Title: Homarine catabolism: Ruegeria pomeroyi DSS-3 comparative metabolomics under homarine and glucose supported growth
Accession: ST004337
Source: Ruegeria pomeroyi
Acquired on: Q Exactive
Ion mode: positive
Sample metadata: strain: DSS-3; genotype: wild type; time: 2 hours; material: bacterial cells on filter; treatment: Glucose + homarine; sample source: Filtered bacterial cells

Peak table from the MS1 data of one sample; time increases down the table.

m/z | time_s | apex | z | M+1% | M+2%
321.155 | 94 | 1.3e5 | - | - | -
253.180 | 94 | 1.1e5 | - | - | -
312.165 | 94 | 9.8e4 | - | - | -
246.170 | 94 | 8.2e4 | - | - | -
202.144 | 94 | 7.7e4 | - | - | -
414.306 | 94 | 7.0e4 | - | - | -
197.154 | 94 | 6.7e4 | - | - | -
269.154 | 94 | 6.3e4 | - | - | -
171.138 | 94 | 5.7e4 | - | - | -
193.159 | 94 | 5.6e4 | - | - | -
205.122 | 94 | 5.5e4 | - | - | -
244.155 | 94 | 5.4e4 | - | - | -
288.180 | 94 | 3.6e4 | - | - | -
115.076 | 95 | 1.4e5 | - | - | -
307.211 | 95 | 1.3e5 | - | - | -
209.154 | 95 | 1.1e5 | - | - | -
101.060 | 95 | 9.0e4 | - | - | -
229.199 | 95 | 8.5e4 | - | - | -
225.149 | 95 | 8.3e4 | - | - | -
284.186 | 95 | 8.0e4 | - | - | -
239.164 | 95 | 7.4e4 | - | - | -
256.191 | 95 | 6.4e4 | - | - | -
274.201 | 95 | 6.3e4 | - | - | -
265.191 | 95 | 6.0e4 | - | - | -
460.311 | 95 | 6.0e4 | - | - | -
192.138 | 95 | 5.8e4 | - | - | -
362.181 | 95 | 5.7e4 | - | - | -
454.228 | 95 | 5.0e4 | - | - | -
276.144 | 96 | 1.4e5 | - | - | -
346.222 | 96 | 1.2e5 | - | - | -
181.122 | 96 | 1.1e5 | - | - | -
121.101 | 96 | 9.8e4 | - | - | -
123.117 | 96 | 9.6e4 | - | - | -
211.133 | 96 | 7.5e4 | - | - | -
274.165 | 96 | 7.3e4 | - | - | -
346.202 | 96 | 7.3e4 | - | - | -
231.159 | 96 | 7.0e4 | - | - | -
190.050 | 96 | 6.9e4 | - | - | -
241.180 | 96 | 6.8e4 | - | - | -
105.070 | 96 | 6.7e4 | - | - | -
199.133 | 96 | 6.5e4 | - | - | -
444.280 | 96 | 5.8e4 | - | - | -
288.290 | 96 | 5.7e4 | - | - | -
235.169 | 96 | 5.7e4 | - | - | -
188.128 | 96 | 5.6e4 | - | - | -
277.180 | 96 | 4.9e4 | - | - | -
133.101 | 96 | 4.6e4 | - | - | -
352.197 | 97 | 1.4e5 | - | - | -
294.191 | 97 | 1.3e5 | - | - | -
163.075 | 97 | 1.2e5 | - | - | -
354.212 | 97 | 1.1e5 | - | - | -
207.159 | 97 | 1.0e5 | - | - | -
380.192 | 97 | 9.4e4 | - | - | -
318.155 | 97 | 8.6e4 | - | - | -
111.081 | 97 | 8.1e4 | - | - | -
258.170 | 97 | 7.8e4 | - | - | -
372.259 | 97 | 7.4e4 | - | - | -
416.285 | 97 | 7.2e4 | - | - | -
171.102 | 97 | 7.0e4 | - | - | -
343.115 | 97 | 6.9e4 | - | - | -
112.051 | 97 | 6.9e4 | - | - | -
490.322 | 97 | 6.4e4 | - | - | -
199.169 | 97 | 6.4e4 | - | - | -
119.086 | 97 | 6.4e4 | - | - | -
153.091 | 97 | 6.3e4 | - | - | -
151.112 | 97 | 6.1e4 | - | - | -
139.112 | 97 | 5.2e4 | - | - | -
109.065 | 97 | 4.8e4 | - | - | -
502.359 | 97 | 4.7e4 | - | - | -
412.218 | 97 | 4.5e4 | - | - | -
412.181 | 97 | 4.5e4 | - | - | -
197.117 | 97 | 3.9e4 | - | - | -
363.212 | 98 | 1.6e5 | - | - | -
296.207 | 98 | 1.5e5 | - | - | -
205.107 | 98 | 1.4e5 | - | - | -
242.175 | 98 | 1.1e5 | - | - | -
394.208 | 98 | 1.1e5 | - | - | -
109.102 | 98 | 9.6e4 | - | - | -
222.134 | 98 | 9.4e4 | - | - | -
95.086 | 98 | 9.3e4 | - | - | -
386.275 | 98 | 8.6e4 | - | - | -
97.065 | 98 | 8.5e4 | - | - | -
442.229 | 98 | 8.3e4 | - | - | -
239.128 | 98 | 8.1e4 | - | - | -
227.164 | 98 | 7.4e4 | - | - | -
173.081 | 98 | 6.6e4 | - | - | -
213.112 | 98 | 6.3e4 | - | - | -
183.138 | 98 | 6.2e4 | - | - | -
102.128 | 98 | 5.7e4 | - | - | -
304.176 | 98 | 5.7e4 | - | - | -
120.058 | 98 | 5.6e4 | - | - | -
368.192 | 98 | 5.4e4 | - | - | -
229.143 | 98 | 5.4e4 | - | - | -
277.128 | 98 | 5.1e4 | - | - | -
327.105 | 98 | 5.0e4 | - | - | -
534.349 | 98 | 4.1e4 | - | - | -
219.138 | 98 | 4.0e4 | - | - | -
149.060 | 99 | 1.3e5 | - | - | -
294.155 | 99 | 1.2e5 | - | - | -
416.249 | 99 | 1.0e5 | - | - | -
350.181 | 99 | 8.3e4 | - | - | -
310.186 | 99 | 8.2e4 | - | - | -
162.104 | 99 | 7.6e4 | - | - | -
241.107 | 99 | 7.1e4 | - | - | -
564.359 | 99 | 6.8e4 | - | - | -
304.139 | 99 | 5.4e4 | - | - | -
214.144 | 99 | 5.4e4 | - | - | -
263.128 | 99 | 4.9e4 | - | - | -
360.165 | 99 | 4.7e4 | - | - | -
282.155 | 100 | 1.4e5 | - | - | -
270.316 | 100 | 1.1e5 | - | - | -
245.194 | 100 | 1.1e5 | - | - | -
342.249 | 100 | 1.0e5 | - | - | -
211.169 | 100 | 8.1e4 | - | - | -
400.255 | 100 | 6.1e4 | - | - | -
287.113 | 100 | 6.1e4 | - | - | -
106.053 | 100 | 5.4e4 | - | - | -
334.150 | 100 | 4.2e4 | - | - | -
232.154 | 100 | 4.1e4 | - | - | -
170.154 | 101 | 1.6e5 | - | - | -
221.149 | 101 | 1.5e5 | - | - | -
520.333 | 101 | 1.3e5 | - | - | -
250.129 | 101 | 1.2e5 | - | - | -
259.118 | 101 | 9.8e4 | - | - | -
130.086 | 101 | 9.3e4 | - | - | -
234.134 | 101 | 8.5e4 | - | - | -
461.279 | 101 | 8.3e4 | - | - | -
372.223 | 101 | 7.9e4 | - | - | -
254.160 | 101 | 7.7e4 | - | - | -
166.159 | 101 | 7.5e4 | - | - | -
237.133 | 101 | 7.4e4 | - | - | -
169.086 | 101 | 5.8e4 | - | - | -
208.154 | 101 | 5.7e4 | - | - | -
125.096 | 101 | 5.6e4 | - | - | -
172.170 | 101 | 5.0e4 | - | - | -
166.123 | 101 | 4.9e4 | - | - | -
348.165 | 101 | 4.5e4 | - | - | -
180.159 | 102 | 1.5e5 | - | - | -
340.160 | 102 | 1.5e5 | - | - | -
233.102 | 102 | 1.2e5 | - | - | -
182.154 | 102 | 8.5e4 | - | - | -
191.128 | 102 | 8.4e4 | - | - | -
169.122 | 102 | 7.4e4 | - | - | -
428.213 | 102 | 7.2e4 | - | - | -
221.170 | 102 | 6.4e4 | - | - | -
357.152 | 102 | 5.6e4 | - | - | -
252.189 | 102 | 4.7e4 | - | - | -
177.112 | 102 | 4.4e4 | - | - | -
198.185 | 103 | 1.5e5 | - | - | -
124.087 | 103 | 1.2e5 | - | - | -
280.139 | 103 | 1.1e5 | - | - | -
183.102 | 103 | 9.9e4 | - | - | -
402.270 | 103 | 8.3e4 | - | - | -
107.086 | 103 | 6.3e4 | - | - | -
317.123 | 103 | 5.2e4 | - | - | -
119.069 | 103 | 5.1e4 | - | - | -
264.144 | 103 | 5.0e4 | - | - | -
87.045 | 103 | 4.6e4 | - | - | -
238.129 | 103 | 4.5e4 | - | - | -
164.107 | 103 | 4.4e4 | - | - | -
534.276 | 103 | 3.7e4 | - | - | -
144.138 | 103 | 8.1e4 | - | - | -
286.201 | 103 | 8.0e4 | - | - | -
198.149 | 103 | 7.9e4 | - | - | -
433.284 | 103 | 7.0e4 | - | - | -
73.065 | 103 | 6.5e4 | - | - | -
107.071 | 103 | 6.0e4 | - | - | -
298.186 | 103 | 6.0e4 | - | - | -
150.091 | 103 | 5.7e4 | - | - | -
252.144 | 103 | 5.5e4 | - | - | -
117.091 | 103 | 3.7e4 | - | - | -
282.191 | 104 | 1.2e5 | - | - | -
260.186 | 104 | 5.0e4 | - | - | -
225.196 | 104 | 4.8e4 | - | - | -
328.197 | 105 | 1.3e5 | - | - | -
149.117 | 105 | 8.2e4 | - | - | -
398.202 | 105 | 6.9e4 | - | - | -
358.244 | 105 | 6.5e4 | - | - | -
184.133 | 105 | 6.2e4 | - | - | -
165.091 | 105 | 4.9e4 | - | - | -
282.137 | 105 | 4.3e4 | - | - | -
120.081 | 105 | 4.1e4 | - | - | -
356.156 | 105 | 3.4e4 | - | - | -
180.102 | 106 | 7.1e4 | - | - | -
217.199 | 106 | 6.9e4 | - | - | -
389.257 | 106 | 6.5e4 | - | - | -
245.102 | 106 | 5.6e4 | - | - | -
188.165 | 106 | 5.6e4 | - | - | -
314.217 | 106 | 5.0e4 | - | - | -
383.104 | 106 | 4.8e4 | - | - | -
155.107 | 106 | 4.8e4 | - | - | -
247.118 | 106 | 4.4e4 | - | - | -
231.170 | 106 | 3.8e4 | - | - | -
168.138 | 106 | 3.8e4 | - | - | -
176.107 | 106 | 3.7e4 | - | - | -
113.060 | 106 | 3.5e4 | - | - | -
182.118 | 106 | 3.1e4 | - | - | -
268.176 | 107 | 1.1e5 | - | - | -
184.061 | 107 | 7.9e4 | - | - | -
85.077 | 107 | 7.6e4 | - | - | -
172.133 | 107 | 7.1e4 | - | - | -
310.150 | 107 | 6.3e4 | - | - | -
218.139 | 107 | 4.8e4 | - | - | -
89.072 | 107 | 4.8e4 | - | - | -
130.123 | 107 | 3.6e4 | - | - | -
162.091 | 107 | 3.2e4 | - | - | -
196.118 | 107 | 3.2e4 | - | - | -
200.128 | 107 | 3.1e4 | - | - | -
154.123 | 108 | 5.7e4 | - | - | -
148.112 | 108 | 5.3e4 | - | - | -
112.112 | 108 | 2.6e4 | - | - | -
302.196 | 109 | 1.3e5 | - | - | -
210.170 | 109 | 1.0e5 | - | - | -
212.165 | 109 | 9.6e4 | - | - | -
272.258 | 109 | 8.6e4 | - | - | -
394.171 | 109 | 7.9e4 | - | - | -
194.154 | 109 | 6.7e4 | - | - | -
326.181 | 109 | 6.6e4 | - | - | -
136.076 | 109 | 5.7e4 | - | - | -
211.144 | 109 | 5.5e4 | - | - | -
218.175 | 109 | 4.1e4 | - | - | -
208.062 | 109 | 3.9e4 | - | - | -
354.176 | 110 | 1.1e5 | - | - | -
219.057 | 110 | 1.1e5 | - | - | -
124.112 | 110 | 8.3e4 | - | - | -
173.074 | 110 | 7.4e4 | - | - | -
158.097 | 110 | 4.9e4 | - | - | -
271.319 | 110 | 2.1e4 | - | - | -
135.102 | 111 | 7.4e4 | - | - | -
117.055 | 111 | 6.9e4 | - | - | -
302.185 | 111 | 4.0e4 | - | - | -
252.117 | 111 | 3.7e4 | - | - | -
298.157 | 111 | 3.3e4 | - | - | -
89.060 | 111 | 2.3e4 | - | - | -
165.112 | 112 | 6.0e4 | - | - | -
182.139 | 112 | 4.6e4 | - | - | -
286.157 | 112 | 3.8e4 | - | - | -
179.064 | 112 | 3.8e4 | - | - | -
139.112 | 112 | 3.0e4 | - | - | -
201.112 | 112 | 2.2e4 | - | - | -
108.081 | 113 | 1.1e5 | - | - | -
140.107 | 113 | 1.1e5 | - | - | -
142.098 | 113 | 8.4e4 | - | - | -
134.090 | 113 | 5.4e4 | - | - | -
327.202 | 113 | 5.3e4 | - | - | -
308.134 | 113 | 3.2e4 | - | - | -
299.163 | 113 | 2.6e4 | - | - | -
133.084 | 113 | 2.5e4 | - | - | -
141.113 | 114 | 1.5e5 | - | - | -
158.118 | 114 | 1.4e5 | - | - | -
255.207 | 114 | 4.0e4 | - | - | -
408.187 | 114 | 1.9e4 | - | - | -
283.175 | 115 | 1.2e5 | - | - | -
160.133 | 115 | 9.4e4 | - | - | -
324.166 | 115 | 9.2e4 | - | - | -
340.197 | 115 | 4.4e4 | - | - | -
386.202 | 115 | 3.0e4 | - | - | -
148.076 | 115 | 2.6e4 | - | - | -
380.155 | 116 | 1.1e5 | - | - | -
168.102 | 116 | 5.5e4 | - | - | -
144.081 | 116 | 4.7e4 | - | - | -
125.060 | 116 | 4.0e4 | - | - | -
383.400 | 116 | 2.7e4 | - | - | -
151.087 | 116 | 1.9e4 | - | - | -
289.128 | 117 | 1.0e5 | - | - | -
268.139 | 117 | 9.6e4 | - | - | -
329.121 | 117 | 8.6e4 | - | - | -
185.117 | 117 | 6.3e4 | - | - | -
125.096 | 117 | 5.8e4 | - | - | -
105.045 | 117 | 4.2e4 | - | - | -
345.116 | 117 | 3.7e4 | - | - | -
289.068 | 117 | 3.1e4 | - | - | -
149.060 | 117 | 2.2e4 | - | - | -
273.094 | 118 | 1.6e5 | - | - | -
343.296 | 118 | 1.5e5 | 1 | 21 | -
326.217 | 118 | 1.0e5 | - | - | -
356.192 | 118 | 9.6e4 | - | - | -
236.113 | 118 | 6.5e4 | - | - | -
128.082 | 118 | 5.0e4 | - | - | -
126.092 | 118 | 3.5e4 | - | - | -
129.102 | 118 | 3.2e4 | - | - | -
274.191 | 118 | 3.2e4 | - | - | -
205.108 | 118 | 2.9e4 | - | - | -
417.228 | 118 | 2.1e4 | - | - | -
143.107 | 118 | 1.4e5 | - | - | -
248.222 | 118 | 1.1e5 | - | - | -
192.160 | 118 | 9.7e4 | - | - | -
197.122 | 118 | 6.5e4 | - | - | -
209.138 | 118 | 3.4e4 | - | - | -
140.082 | 119 | 1.6e5 | - | - | -
110.072 | 119 | 1.3e5 | - | - | -
122.072 | 119 | 9.5e4 | - | - | -
84.056 | 119 | 7.8e4 | - | - | -
196.097 | 119 | 4.0e4 | - | - | -
85.065 | 119 | 3.4e4 | - | - | -
195.088 | 119 | 3.2e4 | - | - | -
263.113 | 119 | 1.8e4 | - | - | -
222.113 | 119 | 1.6e4 | - | - | -
167.107 | 120 | 1.2e5 | - | - | -
225.110 | 120 | 6.2e4 | - | - | -
130.065 | 120 | 4.9e4 | - | - | -
344.192 | 120 | 3.8e4 | - | - | -
149.096 | 120 | 3.7e4 | - | - | -
163.123 | 120 | 2.6e4 | - | - | -
165.147 | 120 | 2.5e4 | - | - | -
297.174 | 120 | 2.4e4 | - | - | -
193.095 | 120 | 2.1e4 | - | - | -
256.175 | 121 | 1.7e5 | - | - | -
116.107 | 121 | 1.6e5 | - | - | -
84.081 | 121 | 6.8e4 | - | - | -
150.085 | 121 | 3.2e4 | - | - | -
95.050 | 121 | 3.1e4 | - | - | -
240.232 | 121 | 2.9e4 | - | - | -
144.927 | 121 | 2.1e4 | - | - | -
138.091 | 122 | 1.2e5 | - | - | -
174.149 | 122 | 5.9e4 | - | - | -
148.088 | 122 | 2.7e4 | - | - | -
199.040 | 123 | 6.0e4 | - | - | -
178.099 | 123 | 2.8e4 | - | - | -
400.887 | 123 | 2.7e4 | - | - | -
111.044 | 123 | 2.6e4 | - | - | -
392.288 | 123 | 2.2e4 | - | - | -
220.154 | 123 | 2.0e4 | - | - | -
182.190 | 124 | 8.8e4 | - | - | -
191.091 | 124 | 7.1e4 | - | - | -
128.107 | 124 | 5.1e4 | - | - | -
269.100 | 124 | 5.0e4 | - | - | -
361.197 | 124 | 3.8e4 | - | - | -
342.176 | 124 | 3.6e4 | - | - | -
338.144 | 124 | 3.2e4 | - | - | -
396.187 | 124 | 2.6e4 | - | - | -
189.139 | 124 | 2.4e4 | - | - | -
321.131 | 124 | 2.1e4 | - | - | -
192.138 | 124 | 1.7e4 | - | - | -
402.233 | 124 | 1.7e4 | - | - | -
80.050 | 125 | 1.0e5 | - | - | -
229.107 | 125 | 6.5e4 | - | - | -
382.171 | 125 | 6.3e4 | - | - | -
135.102 | 125 | 5.7e4 | - | - | -
75.100 | 125 | 5.6e4 | - | - | -
152.128 | 125 | 5.5e4 | - | - | -
226.129 | 125 | 4.7e4 | - | - | -
117.103 | 125 | 4.3e4 | - | - | -
259.147 | 125 | 3.5e4 | - | - | -
157.083 | 125 | 3.4e4 | - | - | -
89.108 | 125 | 2.3e4 | - | - | -
292.175 | 125 | 2.1e4 | - | - | -
271.319 | 125 | 2.1e4 | - | - | -
153.055 | 125 | 2.0e4 | - | - | -
227.220 | 125 | 2.0e4 | - | - | -
394.353 | 125 | 2.0e4 | - | - | -
117.091 | 125 | 1.7e4 | - | - | -
112.062 | 126 | 1.3e5 | - | - | -
166.081 | 126 | 8.4e4 | - | - | -
96.056 | 126 | 5.9e4 | - | - | -
105.045 | 126 | 5.5e4 | - | - | -
232.154 | 126 | 5.1e4 | - | - | -
96.081 | 126 | 5.1e4 | - | - | -
107.061 | 126 | 4.1e4 | - | - | -
329.280 | 126 | 3.9e4 | - | - | -
111.067 | 126 | 3.8e4 | - | - | -
133.063 | 126 | 2.9e4 | - | - | -
210.058 | 126 | 2.8e4 | - | - | -
165.139 | 126 | 2.7e4 | - | - | -
106.066 | 126 | 2.6e4 | - | - | -
278.211 | 126 | 2.3e4 | - | - | -
493.328 | 126 | 2.0e4 | - | - | -
119.086 | 126 | 1.9e4 | - | - | -
85.077 | 127 | 1.6e5 | - | - | -
102.067 | 127 | 1.5e5 | - | - | -
87.056 | 127 | 1.5e5 | - | - | -
145.097 | 127 | 1.2e5 | - | - | -
103.087 | 127 | 1.1e5 | - | - | -
117.066 | 127 | 1.1e5 | - | - | -
126.066 | 127 | 1.1e5 | - | - | -
84.056 | 127 | 1.0e5 | - | - | -
89.072 | 127 | 9.8e4 | - | - | -
155.118 | 127 | 9.3e4 | - | - | -
87.092 | 127 | 9.2e4 | - | - | -
113.071 | 127 | 9.0e4 | - | - | -
240.181 | 127 | 8.7e4 | - | - | -
139.096 | 127 | 8.3e4 | - | - | -
115.088 | 127 | 7.8e4 | - | - | -
238.165 | 127 | 4.9e4 | - | - | -
100.051 | 127 | 4.7e4 | - | - | -
130.061 | 127 | 4.4e4 | - | - | -
85.040 | 127 | 4.0e4 | - | - | -
335.134 | 127 | 3.6e4 | - | - | -
193.134 | 127 | 3.4e4 | - | - | -
176.139 | 127 | 2.6e4 | - | - | -
141.102 | 127 | 2.5e4 | - | - | -
150.027 | 127 | 2.3e4 | - | - | -
295.165 | 127 | 2.1e4 | - | - | -
165.091 | 127 | 2.0e4 | - | - | -
263.139 | 127 | 1.8e4 | - | - | -
115.123 | 127 | 1.7e4 | - | - | -
218.212 | 127 | 1.7e4 | - | - | -
91.051 | 128 | 1.2e5 | - | - | -
174.113 | 128 | 7.6e4 | - | - | -
290.160 | 128 | 4.4e4 | - | - | -
